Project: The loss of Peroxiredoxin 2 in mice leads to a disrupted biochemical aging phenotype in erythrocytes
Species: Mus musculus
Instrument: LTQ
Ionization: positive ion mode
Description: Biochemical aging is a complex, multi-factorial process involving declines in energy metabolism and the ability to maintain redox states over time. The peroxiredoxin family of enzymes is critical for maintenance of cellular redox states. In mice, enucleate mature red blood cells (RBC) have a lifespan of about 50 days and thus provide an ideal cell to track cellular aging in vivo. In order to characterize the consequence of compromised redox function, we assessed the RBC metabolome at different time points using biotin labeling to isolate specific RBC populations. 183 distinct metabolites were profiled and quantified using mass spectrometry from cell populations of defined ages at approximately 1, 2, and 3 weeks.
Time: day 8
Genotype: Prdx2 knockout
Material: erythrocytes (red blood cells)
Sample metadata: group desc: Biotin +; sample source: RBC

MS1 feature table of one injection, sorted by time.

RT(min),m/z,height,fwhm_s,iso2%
6.05,129.1,4.0e4,12,-
6.05,682.1,2.9e4,2,-
6.05,702.5,1.9e4,9,-
6.05,638.6,1.0e4,3,-
6.05,179.9,3.9e4,5,-
6.05,439.3,1.5e4,4,-
6.05,572.3,1.1e4,3,-
6.05,546.1,1.1e4,8,-
6.05,551.4,9.8e3,5,-
6.06,720.4,3.3e4,5,-
6.06,845.7,1.4e4,5,-
6.06,886.4,1.4e4,3,-
6.06,622.4,1.1e4,3,-
6.07,133.1,5.2e4,3,-
6.07,717.4,2.5e4,9,-
6.07,841.1,2.0e4,3,-
6.07,564.6,1.5e4,4,-
6.07,569.5,1.4e4,2,-
6.07,162.1,1.2e4,3,-
6.07,116.2,1.1e4,3,-
6.07,209.0,4.3e4,3,-
6.07,229.1,2.8e4,8,-
6.07,403.4,2.3e4,7,-
6.07,283.4,1.8e4,4,-
6.07,362.2,1.5e4,5,-
6.07,365.4,1.5e4,5,-
6.07,376.6,1.4e4,2,-
6.07,387.0,1.4e4,4,-
6.07,596.8,1.3e4,3,-
6.07,664.6,1.3e4,4,-
6.07,852.2,1.1e4,3,-
6.08,720.7,2.3e4,4,-
6.08,772.2,1.8e4,9,-
6.08,322.1,1.6e4,6,-
6.08,366.5,1.5e4,2,-
6.08,349.1,1.2e4,4,-
6.08,719.6,1.1e4,6,-
6.09,200.1,6.6e4,8,-
6.09,822.4,2.8e4,10,-
6.09,740.5,2.0e4,4,-
6.09,975.1,1.8e4,3,-
6.09,287.2,1.7e4,7,-
6.09,424.2,1.6e4,2,-
6.09,336.6,3.9e4,3,-
6.09,227.1,3.0e4,3,-
6.09,663.2,2.7e4,3,-
6.09,692.1,2.5e4,4,-
6.09,284.2,1.9e4,6,-
6.09,847.1,1.8e4,3,-
6.09,258.1,1.4e4,4,-
6.09,285.0,1.2e4,3,-
6.10,431.4,8.4e4,2,-
6.10,509.2,3.3e4,3,-
6.10,332.3,3.2e4,2,-
6.10,844.6,3.2e4,4,-
6.10,191.1,3.0e4,4,-
6.10,533.4,2.9e4,2,-
6.10,305.2,2.7e4,3,-
6.10,842.1,2.3e4,5,-
6.10,470.3,2.3e4,6,-
6.10,850.3,2.3e4,5,-
6.10,726.0,1.9e4,3,-
6.10,837.3,1.9e4,7,-
6.10,542.0,1.7e4,6,-
6.10,491.5,1.6e4,8,-
6.10,686.0,1.5e4,4,-
6.10,282.2,1.5e4,8,-
6.10,264.2,1.5e4,2,-
6.10,493.5,1.4e4,2,-
6.10,221.1,1.4e4,4,-
6.10,568.0,1.3e4,3,-
6.10,854.7,1.3e4,3,-
6.10,219.1,1.2e4,2,-
6.10,952.5,1.1e4,4,-
6.10,711.6,9.8e3,3,-
6.11,326.7,8.1e4,8,-
6.11,833.6,6.0e4,2,-
6.11,817.6,5.7e4,2,-
6.11,894.5,4.9e4,4,-
6.11,800.3,4.2e4,5,-
6.11,302.2,3.7e4,2,-
6.11,843.1,3.7e4,3,-
6.11,332.8,3.6e4,6,-
6.11,303.1,3.4e4,2,-
6.11,498.3,3.3e4,5,-
6.11,840.5,2.8e4,4,-
6.11,542.4,2.1e4,6,-
6.11,903.8,2.0e4,2,-
6.11,661.3,1.7e4,4,-
6.11,577.3,1.4e4,7,-
6.11,248.0,1.2e4,5,-
6.11,561.4,1.0e4,6,-
6.11,467.9,6.6e4,2,-
6.11,328.0,3.2e4,8,-
6.11,490.2,2.9e4,2,-
6.11,648.0,2.8e4,2,-
6.11,239.2,2.7e4,5,-
6.11,739.5,1.7e4,5,-
6.11,481.6,1.4e4,6,-
6.11,696.2,1.2e4,4,-
6.12,425.5,7.2e4,4,-
6.12,383.4,4.1e4,15,-
6.12,390.4,4.0e4,3,-
6.12,681.3,4.0e4,3,-
6.12,647.0,3.9e4,3,-
6.12,337.0,3.7e4,5,-
6.12,849.5,3.4e4,3,-
6.12,853.0,3.2e4,3,-
6.12,459.4,2.3e4,7,-
6.12,319.5,2.2e4,5,-
6.12,701.5,2.1e4,5,-
6.12,846.1,2.1e4,6,-
6.12,267.2,2.0e4,7,-
6.12,646.3,1.9e4,6,-
6.12,500.4,1.7e4,3,-
6.12,799.3,1.7e4,5,-
6.12,381.5,1.5e4,2,-
6.12,244.2,1.5e4,5,-
6.12,316.1,1.4e4,6,-
6.12,910.7,1.2e4,4,-
6.12,549.5,1.2e4,6,-
6.12,736.3,1.1e4,4,-
6.13,851.8,3.4e4,4,-
6.13,659.4,2.9e4,2,-
6.13,322.7,2.8e4,4,-
6.13,652.3,2.4e4,6,-
6.13,916.3,2.3e4,4,-
6.13,502.6,2.1e4,2,-
6.13,630.4,1.7e4,3,-
6.13,862.3,1.5e4,2,-
6.13,263.4,1.4e4,2,-
6.13,143.2,1.2e4,7,-
6.13,307.0,7.8e4,14,-
6.13,774.4,4.8e4,3,-
6.13,660.3,4.1e4,2,-
6.13,738.3,4.1e4,3,-
6.13,361.6,3.4e4,3,-
6.13,297.1,3.1e4,24,-
6.13,895.6,3.0e4,7,-
6.13,782.4,2.8e4,4,-
6.13,334.9,2.7e4,3,-
6.13,510.2,2.7e4,5,-
6.13,791.5,2.4e4,5,-
6.13,900.4,2.4e4,5,-
6.13,437.2,2.3e4,6,-
6.13,691.2,2.0e4,4,-
6.13,292.2,2.0e4,6,-
6.13,258.0,2.0e4,4,-
6.13,228.2,2.0e4,5,-
6.13,870.3,2.0e4,2,-
6.13,414.7,1.9e4,2,-
6.13,890.5,1.4e4,6,-
6.13,260.1,1.2e4,4,-
6.13,156.1,9.6e3,6,-
6.14,328.7,7.6e4,8,-
6.14,329.9,5.7e4,14,-
6.14,505.2,3.1e4,6,-
6.14,211.0,2.6e4,7,-
6.14,236.1,2.4e4,7,-
6.14,320.9,2.3e4,5,-
6.14,721.0,2.3e4,2,-
6.14,858.5,1.7e4,5,-
6.14,639.7,1.7e4,6,-
6.14,266.1,1.2e4,4,-
6.15,526.1,6.7e4,3,-
6.15,752.4,4.3e4,6,-
6.15,897.5,4.2e4,3,-
6.15,892.6,1.6e4,4,-
6.15,483.3,4.8e4,7,-
6.15,896.5,3.3e4,5,-
6.15,218.9,3.3e4,4,-
6.15,497.6,2.5e4,4,-
6.15,740.0,2.3e4,4,-
6.15,887.7,1.8e4,4,-
6.15,922.6,1.4e4,8,-
6.16,802.7,7.9e4,4,-
6.16,840.0,6.7e4,2,-
6.16,445.4,6.4e4,2,-
6.16,838.7,5.9e4,4,-
6.16,819.5,5.0e4,3,-
6.16,489.4,4.8e4,2,-
6.16,842.5,4.8e4,2,-
6.16,875.8,3.9e4,6,-
6.16,841.6,3.8e4,7,-
6.16,448.2,3.6e4,4,-
6.16,877.5,3.6e4,2,-
6.16,814.2,3.6e4,3,-
6.16,817.3,2.9e4,3,-
6.16,343.1,2.9e4,5,-
6.16,461.4,2.8e4,4,-
6.16,318.5,2.6e4,4,-
6.16,386.5,2.5e4,8,-
6.16,845.7,2.5e4,4,-
6.16,376.3,2.4e4,5,-
6.16,467.0,2.3e4,5,-
6.16,768.5,2.2e4,5,-
6.16,389.4,2.0e4,9,-
6.16,628.5,1.8e4,3,-
6.16,547.1,1.7e4,2,-
6.16,481.2,1.7e4,3,-
6.16,722.8,1.6e4,8,-
6.16,666.7,1.5e4,3,-
6.16,909.7,1.5e4,2,-
6.16,645.4,1.3e4,5,-
6.16,625.3,1.3e4,4,-
6.17,431.4,8.5e4,2,-
6.17,414.0,8.5e4,3,-
6.17,503.3,7.8e4,2,-
6.17,834.2,7.5e4,2,-
6.17,777.3,5.9e4,2,-
6.17,304.7,5.5e4,8,-
6.17,323.5,4.9e4,8,-
6.17,822.4,4.6e4,3,-
6.17,393.2,4.5e4,9,-
6.17,432.4,4.5e4,2,-
6.17,815.3,4.3e4,3,-
6.17,507.3,4.2e4,4,-
6.17,104.2,4.2e4,2,-
6.17,415.3,3.8e4,4,-
6.17,321.2,3.8e4,2,-
6.17,525.1,3.8e4,4,-
6.17,403.3,3.5e4,3,-
6.17,482.3,3.5e4,2,-
6.17,428.1,3.4e4,6,-
6.17,490.5,3.3e4,4,-
6.17,884.3,3.3e4,5,-
6.17,818.5,3.3e4,8,-
6.17,509.5,3.3e4,8,-
6.17,524.0,3.2e4,2,-
6.17,776.4,3.1e4,7,-
6.17,511.5,3.0e4,4,-
6.17,753.4,2.9e4,7,-
6.17,377.3,2.9e4,7,-
6.17,315.1,2.8e4,2,-
6.17,501.4,2.5e4,2,-
6.17,883.0,2.4e4,2,-
6.17,626.6,2.3e4,3,-
6.17,851.1,2.2e4,8,-
6.17,259.1,2.1e4,8,-
6.17,873.6,2.0e4,3,-
6.17,682.6,1.9e4,5,-
6.17,733.5,1.9e4,6,-
6.17,755.8,1.8e4,5,-
6.17,253.1,1.8e4,9,-
6.17,363.3,1.7e4,6,-
6.17,452.3,1.5e4,5,-
6.17,593.7,5.6e4,2,-
6.17,278.3,4.4e4,16,-
6.17,312.4,4.3e4,4,-
6.17,402.5,4.1e4,19,-
6.17,718.4,3.4e4,2,-
6.17,770.3,3.3e4,3,-
6.17,848.7,3.0e4,6,-
6.17,344.1,3.0e4,6,-
6.17,226.2,2.9e4,7,-
6.17,300.1,2.9e4,5,-
6.17,555.9,2.6e4,2,-
6.17,723.9,2.4e4,3,-
6.17,317.0,2.3e4,8,-
6.17,596.0,2.2e4,5,-
6.17,712.5,1.9e4,3,-
6.17,372.5,1.8e4,7,-
6.17,472.2,1.7e4,8,-
6.17,609.6,1.6e4,2,-
6.17,369.3,1.6e4,6,-
6.17,731.4,1.2e4,2,-
6.18,279.1,6.5e4,4,-
6.18,224.0,6.1e4,31,-
6.18,212.1,4.6e4,20,-
6.18,572.1,4.6e4,3,-
6.18,405.3,3.9e4,3,-
6.18,399.3,3.9e4,6,-
6.18,283.8,3.5e4,3,-
6.18,282.9,3.5e4,10,-
6.18,529.6,3.3e4,4,-
6.18,506.2,3.3e4,7,-
6.18,540.4,3.0e4,5,-
6.18,844.7,2.7e4,3,-
6.18,429.2,2.6e4,9,-
6.18,403.7,2.6e4,6,-
6.18,286.2,2.6e4,9,-
6.18,242.1,2.5e4,21,-
6.18,460.5,2.2e4,5,-
6.18,293.2,2.2e4,10,-
6.18,605.1,2.0e4,3,-
6.18,263.1,2.0e4,11,-
6.18,568.8,2.0e4,4,-
6.18,741.2,1.9e4,4,-
6.18,610.7,1.1e4,3,-
6.19,766.4,5.2e4,5,-
6.19,571.4,4.5e4,3,-
6.19,333.0,3.4e4,1,-
6.19,272.2,3.2e4,5,-
6.19,572.4,3.0e4,2,-
6.19,540.1,3.0e4,4,-
6.19,313.3,3.0e4,12,-
6.19,458.1,2.9e4,4,-
6.19,243.2,2.8e4,8,-
6.19,220.2,2.6e4,9,-
6.19,529.3,2.5e4,8,-
6.19,334.0,2.5e4,8,-
6.19,480.4,2.3e4,5,-
6.19,231.2,2.2e4,11,-
6.19,310.3,2.1e4,8,-
6.19,260.2,1.9e4,3,-
6.19,711.5,1.9e4,3,-
6.19,727.0,1.7e4,4,-
6.19,493.5,1.4e4,3,-
6.19,159.2,1.4e4,9,-
6.19,635.3,1.4e4,5,-
6.19,407.5,6.9e4,14,-
6.19,223.0,6.7e4,8,-
6.19,303.9,5.2e4,10,-
6.19,549.6,5.1e4,2,-
6.19,218.1,4.0e4,17,-
6.19,306.1,3.9e4,4,-
6.19,270.2,3.7e4,4,-
6.19,700.4,3.0e4,4,-
6.19,335.4,2.9e4,4,-
6.19,534.3,1.9e4,9,-
6.19,564.4,1.5e4,6,-
6.19,488.3,1.5e4,3,-
6.19,623.9,1.3e4,4,-
6.20,750.5,6.8e4,3,-
6.20,527.4,5.7e4,1,-
6.20,746.4,5.2e4,9,-
6.20,892.3,3.1e4,4,-
6.20,743.2,1.8e4,6,-
6.20,740.5,1.8e4,5,-
6.20,622.8,1.5e4,5,-
6.21,338.2,7.3e4,5,-
6.21,408.7,5.1e4,6,-
6.21,800.7,4.0e4,4,-
6.21,689.4,3.9e4,4,-
6.21,446.3,3.1e4,8,-
6.21,767.4,3.0e4,8,-
6.21,345.2,2.7e4,5,-
6.21,520.2,2.7e4,6,-
6.21,523.3,2.3e4,2,-
6.21,449.8,2.2e4,3,-
6.21,531.3,2.0e4,2,-
6.21,884.9,2.0e4,2,-
6.21,379.4,1.8e4,8,-
6.21,879.5,1.4e4,2,-
6.21,115.2,1.2e4,3,-
6.21,302.2,7.3e4,6,-
6.21,336.8,5.2e4,6,-
6.21,505.4,4.3e4,5,-
6.21,364.5,3.9e4,2,-
6.21,524.2,3.6e4,4,-
6.21,832.6,3.5e4,3,-
6.21,273.2,2.8e4,8,-
6.21,757.5,2.3e4,4,-
6.21,378.4,1.9e4,6,-
6.21,512.1,1.8e4,5,-
6.21,358.2,1.6e4,6,-
6.21,117.1,1.5e4,4,-
6.22,414.2,3.8e4,5,-
6.22,294.1,3.5e4,9,-
6.22,507.6,2.9e4,2,-
6.22,280.1,2.9e4,10,-
6.22,189.1,2.8e4,14,-
6.22,885.7,2.5e4,3,-
6.22,756.6,2.4e4,4,-
6.22,240.1,2.4e4,19,-
6.22,539.6,2.3e4,5,-
6.22,538.8,2.1e4,4,-
6.22,913.2,2.0e4,2,-
6.22,497.0,1.9e4,4,-
6.22,846.3,1.8e4,2,-
6.22,684.2,1.8e4,9,-
6.22,558.4,1.8e4,5,-
6.22,530.5,1.7e4,3,-
6.22,516.9,1.6e4,6,-
6.22,258.3,1.4e4,6,-
6.22,735.5,1.2e4,6,-
6.22,589.5,9.6e3,4,-
6.23,724.4,8.2e4,4,30
6.23,748.5,6.1e4,5,-
6.23,838.4,4.3e4,7,-
6.23,406.5,4.0e4,9,-
6.23,271.1,3.6e4,5,-
6.23,311.2,3.2e4,6,-
6.23,526.9,3.0e4,2,-
6.23,773.6,2.7e4,3,-
6.23,504.2,2.7e4,3,-
6.23,481.5,2.3e4,5,-
6.23,463.5,1.8e4,4,-
6.23,249.0,1.8e4,10,-
6.23,542.3,1.8e4,6,-
6.23,267.5,1.7e4,4,-
6.23,597.7,1.3e4,5,-
6.23,616.0,1.2e4,3,-
6.23,385.4,4.0e4,17,-
6.23,443.5,3.8e4,4,-
6.23,556.2,3.7e4,2,-
6.23,507.1,3.2e4,3,-
6.23,367.5,3.1e4,6,-
6.23,382.2,3.0e4,11,-
6.23,284.2,2.8e4,5,-
